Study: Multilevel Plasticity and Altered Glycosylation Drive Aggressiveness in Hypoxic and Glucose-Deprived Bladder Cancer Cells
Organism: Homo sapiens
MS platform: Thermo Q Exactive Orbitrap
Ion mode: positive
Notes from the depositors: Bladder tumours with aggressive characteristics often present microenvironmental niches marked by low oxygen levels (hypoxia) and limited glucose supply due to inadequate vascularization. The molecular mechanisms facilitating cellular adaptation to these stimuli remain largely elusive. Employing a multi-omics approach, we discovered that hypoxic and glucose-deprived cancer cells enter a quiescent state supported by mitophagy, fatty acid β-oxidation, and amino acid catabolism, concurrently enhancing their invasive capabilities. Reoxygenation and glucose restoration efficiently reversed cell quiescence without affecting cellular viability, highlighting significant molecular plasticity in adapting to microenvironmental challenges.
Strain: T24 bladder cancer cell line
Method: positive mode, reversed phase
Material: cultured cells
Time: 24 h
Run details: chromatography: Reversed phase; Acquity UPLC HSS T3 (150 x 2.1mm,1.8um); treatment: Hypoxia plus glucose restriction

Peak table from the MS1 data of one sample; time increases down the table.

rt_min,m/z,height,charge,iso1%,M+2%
16.37,132.004,6.7e4,-,-,-
16.39,396.086,8.3e4,-,-,-
16.39,149.030,5.6e4,-,-,-
16.41,183.138,7.5e4,-,-,-
16.41,106.008,7.4e4,-,-,-
16.41,236.034,7.3e4,-,-,-
16.41,143.963,6.3e4,-,-,-
16.41,211.169,5.5e4,-,-,-
16.43,160.972,9.3e4,-,-,-
16.43,111.024,7.3e4,-,-,-
16.43,202.102,6.7e4,-,-,-
16.43,106.992,6.2e4,-,-,-
16.45,141.965,1.6e5,-,-,-
16.47,195.138,6.9e4,-,-,-
16.47,183.986,6.8e4,-,-,-
16.47,258.896,6.4e4,-,-,-
16.47,126.972,6.0e4,-,-,-
16.50,178.991,6.5e4,-,-,-
16.50,145.990,6.0e4,-,-,-
16.52,143.126,8.1e4,-,-,-
16.52,237.116,7.1e4,-,-,-
16.54,190.987,7.9e4,-,-,-
16.54,139.020,7.8e4,-,-,-
16.54,175.112,6.0e4,-,-,-
16.56,136.016,1.9e5,-,-,-
16.56,141.953,9.2e4,-,-,-
16.56,124.025,5.6e4,-,-,-
16.58,106.008,6.4e4,-,-,-
16.58,142.956,5.4e4,-,-,-
16.60,164.115,6.5e4,-,-,-
16.60,90.092,6.1e4,-,-,-
16.60,100.932,6.0e4,-,-,-
16.60,106.992,6.0e4,-,-,-
16.62,112.095,6.3e4,-,-,-
16.62,151.950,6.0e4,-,-,-
16.65,512.476,1.1e5,-,-,-
16.65,116.972,7.8e4,-,-,-
16.65,264.873,6.3e4,-,-,-
16.65,160.055,5.6e4,-,-,-
16.67,130.961,1.2e5,-,-,-
16.67,130.962,9.1e4,-,-,-
16.67,83.039,7.8e4,-,-,-
16.67,120.019,7.1e4,-,-,-
16.67,294.863,6.3e4,-,-,-
16.69,155.143,6.7e4,-,-,-
16.71,139.020,6.6e4,-,-,-
16.73,111.024,6.3e4,-,-,-
16.75,136.004,1.2e5,-,-,-
16.75,113.951,1.1e5,-,-,-
16.75,136.036,9.6e4,-,-,-
16.75,218.024,9.3e4,-,-,-
16.75,113.976,8.5e4,-,-,-
16.75,141.952,8.4e4,-,-,-
16.75,143.963,6.9e4,-,-,-
16.75,140.115,6.4e4,-,-,-
16.75,102.022,6.2e4,-,-,-
16.75,160.970,6.2e4,-,-,-
16.75,119.961,6.1e4,-,-,-
16.78,136.038,7.5e4,-,-,-
16.78,172.112,6.5e4,-,-,-
16.80,130.043,7.6e4,-,-,-
16.80,175.988,7.3e4,-,-,-
16.80,209.154,5.8e4,-,-,-
16.80,143.143,5.2e4,-,-,-
16.82,139.020,6.6e4,-,-,-
16.82,259.050,5.8e4,-,-,-
16.82,190.988,5.8e4,-,-,-
16.84,92.523,7.7e4,-,-,-
16.84,136.084,5.8e4,-,-,-
16.88,88.024,9.3e4,-,-,-
16.88,112.095,7.0e4,-,-,-
16.88,155.143,5.7e4,-,-,-
16.90,113.960,1.7e5,-,-,-
16.90,130.961,1.1e5,-,-,-
16.90,183.138,7.8e4,-,-,-
16.90,139.020,7.4e4,-,-,-
16.90,120.019,7.2e4,-,-,-
16.90,195.138,6.7e4,-,-,-
16.90,96.961,6.4e4,-,-,-
16.90,141.983,5.5e4,-,-,-
16.93,113.997,1.5e5,-,-,-
16.93,131.007,9.2e4,-,-,-
16.95,136.064,1.9e5,-,-,-
16.95,141.965,1.6e5,-,-,-
16.95,247.206,5.9e4,-,-,-
16.97,99.014,2.9e5,-,-,-
16.97,140.115,7.1e4,-,-,-
16.99,162.055,8.9e4,-,-,-
16.99,99.034,6.8e4,-,-,-
16.99,132.903,5.8e4,-,-,-
17.01,113.932,1.6e5,-,-,-
17.01,74.069,7.9e4,-,-,-
17.01,149.045,7.5e4,-,-,-
17.01,109.076,6.7e4,-,-,-
17.01,150.951,6.4e4,-,-,-
17.01,175.028,6.1e4,-,-,-
17.03,84.012,6.4e4,-,-,-
17.05,99.014,2.9e5,-,-,-
17.05,83.039,6.6e4,-,-,-
17.05,119.961,6.6e4,-,-,-
17.05,119.050,6.4e4,-,-,-
17.05,168.124,6.0e4,-,-,-
17.08,297.926,6.7e4,-,-,-
17.08,172.112,6.5e4,-,-,-
17.08,109.011,6.3e4,-,-,-
17.08,160.055,6.0e4,-,-,-
17.10,136.064,1.9e5,-,-,-
17.10,379.084,5.7e4,-,-,-
17.12,132.081,7.9e4,-,-,-
17.12,179.118,7.1e4,-,-,-
17.12,247.904,7.0e4,-,-,-
17.12,117.103,6.2e4,-,-,-
17.14,136.030,2.1e5,-,-,-
17.14,141.954,9.8e4,-,-,-
17.14,141.968,9.4e4,-,-,-
17.14,124.076,7.4e4,-,-,-
17.14,142.035,6.8e4,-,-,-
17.14,102.022,6.5e4,-,-,-
17.16,155.143,7.5e4,-,-,-
17.18,160.972,7.6e4,-,-,-
17.20,99.014,3.0e5,-,-,-
17.20,136.017,2.1e5,-,-,-
17.20,113.961,1.7e5,-,-,-
17.20,135.102,6.7e4,-,-,-
17.23,145.990,5.7e4,-,-,-
17.25,113.970,1.8e5,-,-,-
17.25,130.974,9.8e4,-,-,-
17.25,184.005,7.9e4,-,-,-
17.25,246.862,6.0e4,-,-,-
17.27,99.034,6.7e4,-,-,-
17.27,195.994,5.7e4,-,-,-
17.29,234.947,8.0e4,-,-,-
17.29,98.516,6.2e4,-,-,-
17.29,111.024,5.7e4,-,-,-
17.29,173.014,5.6e4,-,-,-
17.31,139.020,1.0e5,-,-,-
17.31,249.970,7.8e4,-,-,-
17.31,96.961,6.4e4,-,-,-
17.33,195.949,6.1e4,-,-,-
17.33,239.966,5.9e4,-,-,-
17.33,124.025,5.8e4,-,-,-
17.38,99.014,3.3e5,-,-,-
17.38,178.991,6.9e4,-,-,-
17.38,101.950,5.5e4,-,-,-
17.40,111.040,6.4e4,-,-,-
17.42,179.143,7.5e4,-,-,-
17.42,190.988,7.3e4,-,-,-
17.42,265.981,7.1e4,-,-,-
17.44,174.953,7.1e4,-,-,-
17.44,100.084,6.8e4,-,-,-
17.44,211.169,6.5e4,-,-,-
17.44,290.912,6.4e4,-,-,-
17.44,130.043,6.1e4,-,-,-
17.44,115.968,5.9e4,-,-,-
17.46,195.138,6.9e4,-,-,-
17.46,175.112,6.2e4,-,-,-
17.48,92.523,7.5e4,-,-,-
17.48,160.972,7.3e4,-,-,-
17.48,193.930,6.6e4,-,-,-
17.51,100.932,6.8e4,-,-,-
17.51,149.030,6.2e4,-,-,-
17.53,136.005,1.1e5,-,-,-
17.53,113.951,1.1e5,-,-,-
17.53,149.045,7.1e4,-,-,-
17.55,141.965,1.4e5,-,-,-
17.57,90.009,1.8e5,-,-,-
17.57,113.977,1.0e5,-,-,-
17.57,117.103,6.7e4,-,-,-
17.57,195.994,6.6e4,-,-,-
17.57,172.112,6.0e4,-,-,-
17.57,294.863,5.7e4,-,-,-
17.59,113.997,1.4e5,-,-,-
17.59,98.516,8.4e4,-,-,-
17.59,124.025,7.0e4,-,-,-
17.59,184.005,5.3e4,-,-,-
17.63,141.965,1.4e5,-,-,-
17.63,143.963,7.8e4,-,-,-
17.63,102.948,6.8e4,-,-,-
17.63,160.055,5.4e4,-,-,-
17.65,247.206,6.7e4,-,-,-
17.65,251.914,6.4e4,-,-,-
17.65,112.095,5.4e4,-,-,-
17.68,379.084,5.1e4,-,-,-
17.70,155.143,7.5e4,-,-,-
17.70,162.055,7.5e4,-,-,-
17.70,96.961,6.2e4,-,-,-
17.72,109.011,6.4e4,-,-,-
17.74,132.081,5.7e4,-,-,-
17.78,158.039,6.2e4,-,-,-
17.81,157.011,8.4e4,-,-,-
17.81,172.112,6.9e4,-,-,-
17.81,218.024,6.3e4,-,-,-
17.83,168.124,7.9e4,-,-,-
17.83,175.988,6.2e4,-,-,-
17.83,179.118,6.0e4,-,-,-
17.85,115.539,8.3e4,-,-,-
17.85,232.014,5.9e4,-,-,-
17.87,124.025,5.8e4,-,-,-
17.87,209.154,5.3e4,-,-,-
